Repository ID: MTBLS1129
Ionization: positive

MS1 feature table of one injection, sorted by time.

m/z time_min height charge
273.955 0.11 1.4e4 -
232.927 0.12 6.0e3 -
220.026 0.13 6.1e3 -
185.115 0.15 7.1e3 -
176.554 0.15 5.0e3 -
231.910 0.16 5.2e3 -
220.023 0.21 6.1e3 -
273.958 0.21 1.4e4 -
231.910 0.22 5.3e3 -
218.977 0.23 4.7e3 -
220.026 0.23 6.1e3 -
220.023 0.27 6.2e3 -
295.121 0.27 1.1e4 1
265.146 0.28 1.3e4 -
305.150 0.28 6.5e3 -
267.146 0.28 5.2e3 -
112.111 0.30 3.0e4 1
308.221 0.30 6.4e3 -
187.057 0.30 3.0e4 1
257.979 0.30 2.1e4 -
126.998 0.30 9.3e3 -
202.630 0.30 8.0e3 -
145.007 0.30 7.7e3 -
168.025 0.30 7.6e3 -
194.118 0.30 6.6e3 -
186.035 0.30 5.5e3 -
239.969 0.31 2.2e4 -
169.045 0.31 2.2e4 -
198.941 0.31 2.0e4 1
146.029 0.31 1.6e4 -
182.589 0.31 1.4e4 -
182.963 0.31 1.1e4 -
239.139 0.31 1.1e4 -
124.040 0.31 1.1e4 -
323.094 0.31 1.0e4 1
125.036 0.31 9.9e3 -
200.974 0.31 9.3e3 -
168.566 0.31 9.0e3 -
341.104 0.31 8.3e3 -
303.036 0.31 8.0e3 -
